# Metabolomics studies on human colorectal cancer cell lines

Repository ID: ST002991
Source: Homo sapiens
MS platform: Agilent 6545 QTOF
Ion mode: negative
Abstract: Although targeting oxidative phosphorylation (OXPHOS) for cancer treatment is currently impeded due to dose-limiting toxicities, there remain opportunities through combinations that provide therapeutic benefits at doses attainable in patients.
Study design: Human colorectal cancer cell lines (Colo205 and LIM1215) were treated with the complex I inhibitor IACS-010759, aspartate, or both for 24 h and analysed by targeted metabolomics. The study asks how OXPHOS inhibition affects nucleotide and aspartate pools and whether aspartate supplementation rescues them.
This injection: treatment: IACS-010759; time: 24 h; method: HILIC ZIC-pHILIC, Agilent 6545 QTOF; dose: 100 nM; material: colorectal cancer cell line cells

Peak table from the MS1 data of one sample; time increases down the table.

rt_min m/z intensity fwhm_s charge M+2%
17.15 276.062 3.0e3 15 - -
17.17 131.035 4.2e3 36 - -
17.17 293.042 4.0e3 13 - -
17.18 101.072 8.9e3 22 - -
17.18 335.094 4.1e3 18 - -
17.18 291.151 3.6e3 17 - -
17.19 313.133 8.9e3 19 - -
17.19 167.060 8.1e3 25 - -
17.19 109.054 4.0e3 20 - -
17.19 335.116 2.6e3 9 - -
17.21 426.043 6.6e3 21 - -
17.21 84.046 3.5e3 24 - -
17.21 207.055 3.0e3 25 - -
17.23 101.085 4.8e3 19 - -
17.23 357.075 3.2e3 16 - -
17.23 483.077 2.4e3 12 - -
17.24 293.060 3.3e3 16 - -
17.24 230.040 2.6e3 22 - -
17.24 460.108 2.3e3 14 - -
17.25 84.057 2.1e3 23 - -
17.25 163.997 2.1e3 7 - -
17.26 270.075 8.3e3 14 1 16
17.26 171.006 6.5e3 20 - -
17.26 319.047 5.8e3 14 - -
17.26 86.024 3.1e3 28 - -
17.26 281.002 2.4e3 22 - -
17.27 270.096 4.1e3 14 - -
17.27 448.002 2.0e3 10 - -
17.28 207.035 3.8e3 24 - -
17.28 482.089 2.9e3 10 - -
17.30 314.116 2.0e3 5 - -
17.31 171.022 3.7e3 19 - -
17.31 314.039 3.5e3 16 - -
17.31 461.035 2.6e3 16 - -
17.31 354.032 2.1e3 16 - -
17.31 504.069 2.0e3 13 - -
17.32 273.007 3.5e3 18 - -
17.32 1046.007 3.4e3 26 1 -
17.32 420.002 2.6e3 16 - -
17.32 207.058 2.3e3 8 - -
17.32 344.999 2.1e3 48 - -
17.33 313.000 2.2e3 19 - -
17.33 244.984 2.2e3 54 - -
17.34 560.898 6.1e3 11 - -
17.34 205.088 2.4e3 21 - -
17.34 439.053 2.3e3 14 - -
17.34 127.006 2.2e3 20 - -
17.35 566.997 2.3e3 11 - -
17.35 417.998 2.1e3 15 - -
17.36 205.071 4.9e3 22 - -
17.37 127.025 2.2e3 20 - -
17.39 81.964 3.3e3 24 - -
17.39 305.094 2.2e3 6 - -
17.40 81.954 6.1e3 20 - -
17.40 305.073 4.1e3 18 - -
17.41 164.015 2.4e3 16 - -
17.42 88.052 5.1e3 21 - -
17.43 271.023 9.9e3 18 - -
17.43 297.991 4.8e3 18 - -
17.43 376.966 3.8e3 14 - -
17.44 297.971 9.3e3 18 - -
17.44 106.981 2.0e3 16 - -
17.45 164.000 4.3e3 22 - -
17.45 229.971 3.0e3 23 - -
17.45 828.988 2.5e3 166 - -
17.45 267.071 2.1e3 13 - -
17.48 78.959 6.1e3 8 - -
17.48 269.982 2.2e3 9 - -
17.49 482.930 2.7e3 14 - -
17.49 377.945 2.1e3 11 - -
17.50 337.926 4.7e3 53 - -
17.50 416.959 3.1e3 14 - -
17.50 444.995 2.2e3 19 - -
17.50 257.925 2.2e3 7 - -
17.51 269.964 3.6e3 18 - -
17.51 234.926 2.9e3 7 - -
17.51 628.082 2.1e3 7 - -
17.52 628.054 4.0e3 20 - -
17.52 128.022 3.7e3 44 - -
17.52 209.003 3.7e3 11 - -
17.52 131.060 2.9e3 11 - -
17.52 522.922 2.4e3 14 - -
17.52 364.091 2.4e3 22 - -
17.53 131.047 6.0e3 21 - -
17.53 335.934 5.0e3 18 - -
17.53 394.997 2.7e3 9 - -
17.53 335.956 2.7e3 18 - -
17.54 650.036 2.3e3 21 - -
17.56 613.137 4.0e3 19 1 -
17.56 547.862 2.4e3 19 - -
17.56 79.004 2.3e3 21 - -
17.57 208.985 7.1e3 20 - -
17.57 441.899 4.0e3 17 - -
17.57 86.012 3.9e3 177 - -
17.57 313.042 2.1e3 20 - -
17.58 174.957 7.7e3 44 - -
17.58 116.072 5.3e3 19 - -
17.58 116.085 2.8e3 20 - -
17.58 90.022 2.0e3 78 - -
17.59 233.942 2.4e3 48 - -
17.59 181.012 2.3e3 24 - -
17.59 613.167 2.1e3 7 - -
17.60 481.890 2.9e3 16 - -
17.63 112.040 3.8e3 27 - -
17.63 281.002 2.3e3 16 - -
17.66 352.097 3.1e3 52 - -
17.68 247.453 2.1e3 5 - -
17.69 214.913 2.0e3 55 - -
17.71 292.911 2.9e3 54 - -
17.71 394.997 2.7e3 5 - -
17.71 234.940 2.3e3 15 - -
17.72 234.923 3.6e3 34 - -
17.72 331.000 2.3e3 39 - -
17.72 197.975 2.2e3 34 - -
17.74 214.066 5.7e3 19 - -
17.74 99.009 3.1e3 16 - -
17.74 199.954 2.1e3 22 - -
17.75 560.898 6.1e3 24 - -
17.75 73.030 2.7e3 20 - -
17.76 129.019 7.1e3 18 - -
17.76 310.900 3.0e3 88 - -
17.77 156.946 4.9e3 27 - -
17.78 115.934 2.3e3 77 - -
17.78 144.990 2.2e3 45 - -
17.79 129.033 3.3e3 21 - -
17.79 257.932 2.0e3 25 - -
17.84 100.986 4.1e3 44 - -
17.84 440.883 3.6e3 22 - -
17.84 71.014 3.3e3 14 - -
17.90 400.890 4.9e3 5 - -
17.90 1005.008 2.5e3 605 - -
17.93 506.830 4.2e3 49 - -
17.93 394.997 2.8e3 14 - -
17.93 506.854 2.2e3 10 - -
17.93 444.996 2.1e3 11 - -
17.94 120.053 4.4e3 49 - -
17.95 440.860 6.5e3 47 - -
17.95 334.916 5.7e3 85 - -
17.95 189.012 3.5e3 21 - -
17.98 294.923 7.0e3 87 - -
17.98 258.937 2.6e3 5 - -
17.99 228.949 7.3e3 98 - -
17.99 400.889 5.8e3 16 - -
18.01 74.036 3.5e3 26 - -
18.01 612.794 3.2e3 40 - -
18.01 126.031 2.2e3 26 - -
18.02 278.000 2.1e3 21 - -
18.03 74.025 6.8e3 20 - -
18.03 824.722 2.9e3 38 - -
18.04 506.856 2.2e3 26 - -
18.05 930.684 2.1e3 32 - -
18.06 231.060 3.3e3 16 - -
18.06 257.930 2.3e3 17 - -
18.07 188.017 3.3e3 20 - -
18.09 189.030 2.4e3 30 - -
18.10 443.908 2.1e3 19 - -
18.11 188.955 7.7e3 106 - -
18.11 126.017 3.9e3 21 - -
18.11 105.039 3.4e3 21 - -
18.11 234.922 2.9e3 11 - -
18.12 188.035 3.2e3 26 - -
18.13 162.976 2.1e3 95 - -
18.14 234.926 2.9e3 7 - -
18.14 546.822 2.9e3 40 - -
18.14 416.840 2.0e3 47 - -
18.16 156.946 4.1e3 31 - -
18.18 394.998 2.7e3 13 - -
18.20 306.097 2.8e3 12 - -
18.21 177.040 2.1e3 18 - -
18.21 239.158 2.0e3 26 - -
18.22 281.003 2.3e3 24 - -
18.22 100.998 2.2e3 42 - -
18.23 162.960 3.8e3 83 - -
18.24 938.002 3.1e3 642 - -
18.25 339.925 2.0e3 45 - -
18.29 259.023 2.5e3 12 - -
18.29 82.976 2.1e3 53 - -
18.30 560.899 5.4e3 4 - -
18.32 144.975 4.4e3 49 - -
18.32 234.942 2.0e3 7 - -
18.33 306.096 2.1e3 12 - -
18.33 444.996 2.1e3 20 - -
18.36 174.957 6.8e3 46 - -
18.36 120.053 4.2e3 30 - -
18.36 234.922 3.0e3 16 - -
18.36 352.097 2.1e3 6 - -
18.36 138.941 2.1e3 74 - -
18.37 352.860 2.6e3 28 - -
18.38 101.036 7.5e3 18 - -
18.38 156.960 2.5e3 13 - -
18.38 286.889 2.0e3 25 - -
18.41 145.029 5.3e3 17 - -
18.41 394.997 2.5e3 17 - -
18.42 234.925 3.2e3 14 - -
18.45 400.890 3.7e3 26 - -
18.45 103.004 2.2e3 24 - -
18.46 571.932 4.4e3 20 1 -
18.46 593.915 3.1e3 18 - -
18.48 549.976 3.7e3 6 - -
18.48 426.021 2.8e3 18 - -
18.48 281.002 2.4e3 14 - -
18.49 78.969 7.9e3 39 - -
18.49 156.959 2.5e3 7 - -
18.51 549.950 6.3e3 22 - -
18.51 169.007 3.1e3 22 - -
18.51 571.958 2.5e3 7 - -
18.52 168.991 7.4e3 16 - -
18.55 444.994 2.1e3 4 - -
18.60 333.079 4.4e3 21 - -
18.63 289.032 2.3e3 23 - -
18.64 333.058 8.1e3 20 - -
18.64 238.996 2.0e3 5 - -
18.65 72.018 3.0e3 22 - -
18.66 560.898 4.5e3 7 - -
18.66 156.947 2.8e3 13 - -
18.66 281.003 2.1e3 12 - -
18.67 117.008 3.2e3 18 - -
18.68 90.027 3.6e3 24 - -
18.69 73.004 2.1e3 25 - -
18.71 314.964 2.1e3 22 - -
18.72 154.995 7.5e3 24 - -
18.72 275.021 2.3e3 9 - -
18.72 163.041 2.1e3 23 - -
18.72 257.930 2.1e3 12 - -
18.73 1054.011 7.2e3 19 1 -
18.73 237.005 5.0e3 21 - -
18.73 155.011 3.4e3 24 - -
18.74 135.032 7.6e3 21 - -
18.74 235.990 2.7e3 24 - -
18.76 384.955 2.1e3 19 - -
18.77 120.053 4.2e3 9 - -
18.77 163.025 3.9e3 23 - -
18.77 159.010 2.2e3 15 - -
18.78 231.004 2.7e3 187 - -
18.80 87.021 3.3e3 20 - -
18.81 87.009 5.8e3 20 - -
18.81 72.994 4.0e3 20 - -
18.81 136.985 2.5e3 24 - -
18.82 345.000 2.1e3 9 - -
18.83 259.920 2.5e3 30 - -
18.83 352.097 2.5e3 7 - -
18.85 292.892 3.6e3 8 - -
18.86 174.971 3.6e3 7 - -
18.89 241.011 2.2e3 19 - -
18.90 400.889 3.6e3 20 - -
18.90 257.926 2.9e3 12 - -
18.90 562.897 2.2e3 3 - -
18.92 233.943 2.5e3 35 - -
18.94 247.447 2.0e3 11 - -
18.96 236.989 2.4e3 4 - -
18.98 609.009 2.4e3 19 - -
18.99 587.028 2.9e3 19 - -
18.99 444.994 2.3e3 7 - -
19.01 352.097 3.1e3 8 - -
19.02 331.000 2.3e3 64 - -
19.02 566.048 2.2e3 20 - -
19.03 193.035 3.7e3 22 - -
19.08 144.991 2.6e3 44 - -
19.10 238.998 2.0e3 9 - -
19.11 417.095 3.4e3 62 1 -
19.12 258.940 4.7e3 127 - -
19.12 189.052 3.0e3 7 - -
19.13 456.834 2.2e3 32 - -
19.17 293.890 2.6e3 49 - -
19.17 188.998 2.2e3 16 - -
19.17 562.898 2.2e3 6 - -
19.18 337.925 2.8e3 10 - -
19.18 194.939 2.5e3 91 - -
19.18 100.999 2.3e3 46 - -
19.18 131.007 2.0e3 80 - -
19.19 325.183 2.1e3 51 - -
19.20 352.075 7.9e3 70 - -
19.21 603.985 2.5e3 15 - -
19.21 370.868 2.2e3 46 - -
19.22 257.931 2.2e3 6 - -
19.22 311.167 2.1e3 58 - -
19.23 111.001 2.2e3 67 - -
19.25 380.975 3.0e3 128 - -
19.25 394.998 2.4e3 14 - -
19.26 310.901 6.4e3 50 - -
19.26 336.898 3.4e3 117 - -
19.27 292.911 5.4e3 48 1 -
19.27 146.025 3.8e3 60 - -
19.28 156.960 4.0e3 12 - -
19.28 281.002 2.5e3 29 - -
19.29 156.946 6.5e3 26 - -
19.30 313.930 4.7e3 43 - -
19.30 440.131 3.8e3 20 1 -
19.33 196.903 2.2e3 49 - -
19.34 425.079 3.5e3 20 1 -
19.34 241.964 2.1e3 76 - -
19.34 444.996 2.1e3 12 - -
19.34 494.993 2.0e3 11 - -
19.35 350.870 3.3e3 45 - -
19.35 435.082 2.6e3 47 1 -
19.35 257.924 2.5e3 20 - -
19.35 197.975 2.2e3 93 - -
19.38 234.923 5.9e3 44 - -
19.38 294.924 3.5e3 9 - -
19.39 78.978 3.6e3 20 - -
19.40 132.030 4.8e3 18 - -
19.40 233.942 4.2e3 44 - -
19.42 233.924 7.4e3 55 - -
19.42 238.979 4.8e3 71 - -
19.42 744.081 2.3e3 17 - -
19.42 146.040 2.0e3 66 - -
19.43 292.890 9.4e3 49 - -
19.43 417.072 7.3e3 76 - -
19.43 156.947 6.6e3 34 - -
19.43 417.094 4.3e3 39 - -
19.43 352.097 3.7e3 17 - -
19.43 115.934 2.4e3 92 - -
19.43 238.996 2.1e3 24 - -
19.45 188.035 2.5e3 70 - -
19.45 239.158 2.0e3 74 - -
19.46 194.906 2.6e3 49 - -
19.46 132.044 2.6e3 16 - -
19.46 190.031 2.3e3 72 - -
19.47 190.014 4.5e3 49 - -
19.47 234.022 2.7e3 61 - -
19.47 391.906 2.2e3 41 - -
19.48 234.004 4.1e3 64 - -
19.48 214.914 3.4e3 50 - -
19.48 371.537 2.3e3 17 - -
19.49 244.905 4.5e3 39 - -
19.49 416.840 2.6e3 53 - -
19.51 155.962 5.2e3 63 - -
19.51 175.036 2.6e3 17 - -
19.51 353.078 2.4e3 40 - -
19.51 244.923 2.3e3 23 - -
19.51 418.075 2.3e3 52 - -
19.51 281.003 2.1e3 25 - -
19.52 78.977 2.9e3 5 - -
19.52 306.097 2.2e3 92 - -
19.54 111.002 2.3e3 12 - -
19.55 310.876 4.3e3 44 - -
19.55 233.020 2.2e3 22 - -
19.56 120.053 5.4e3 75 - -
19.56 416.087 2.7e3 58 - -
19.57 128.035 2.6e3 65 - -
19.58 313.950 2.1e3 16 - -
19.60 337.926 2.9e3 51 - -
19.61 161.061 8.8e3 22 - -
19.62 117.019 3.6e3 22 - -
19.62 100.934 2.8e3 89 - -
19.63 612.145 2.4e3 20 - -
19.63 159.030 2.0e3 20 - -
19.64 61.999 5.5e3 43 - -
19.64 221.012 5.3e3 22 1 -
19.64 234.924 4.3e3 5 - -
19.64 201.038 3.7e3 22 - -
19.64 137.936 2.8e3 58 - -
19.64 97.030 2.4e3 18 - -
19.64 117.033 2.0e3 29 - -
19.65 181.060 5.9e3 20 - -
19.65 205.052 4.7e3 23 - -
19.65 99.009 4.5e3 22 - -
19.65 305.068 2.9e3 15 - -
19.65 99.021 2.4e3 22 - -
19.65 283.029 2.2e3 21 - -
19.65 101.024 2.0e3 20 - -
19.66 239.022 4.8e3 22 - -
19.66 330.979 4.2e3 53 - -
19.66 359.140 3.6e3 18 - -
19.67 359.118 7.2e3 16 1 -
19.67 125.024 4.1e3 22 - -
19.67 205.069 2.9e3 25 - -
19.67 125.038 2.6e3 22 - -
19.67 188.998 2.3e3 47 - -
19.70 204.930 4.1e3 40 - -
19.71 611.143 7.8e3 19 - -
19.71 221.030 3.0e3 9 - -
19.71 242.052 2.8e3 22 - -
19.72 352.097 3.2e3 36 - -
19.73 141.019 3.1e3 18 - -
19.73 239.041 2.2e3 25 - -
19.73 416.091 2.0e3 6 - -
19.74 87.021 5.3e3 23 - -
19.74 199.954 2.3e3 53 - -
19.75 244.924 2.4e3 22 - -
19.76 430.971 2.0e3 183 - -
19.78 156.959 3.6e3 18 - -
19.79 366.843 2.9e3 32 - -
19.80 560.899 4.0e3 24 - -
19.81 204.913 7.8e3 40 - -
19.81 234.940 2.2e3 9 - -
19.83 233.942 2.4e3 15 - -
19.89 281.003 2.2e3 63 - -
19.90 260.879 5.3e3 33 - -
19.90 326.850 4.6e3 31 - -
19.90 326.872 2.6e3 24 - -
19.91 382.817 3.1e3 28 - -
19.91 417.094 2.8e3 5 - -
19.94 448.788 2.3e3 22 - -
19.97 331.000 2.3e3 26 - -
19.98 154.077 5.6e3 183 - -
19.98 342.824 5.5e3 40 - -
19.98 464.762 2.5e3 32 - -
20.00 96.990 4.9e3 5 - -
20.01 342.846 2.6e3 47 - -
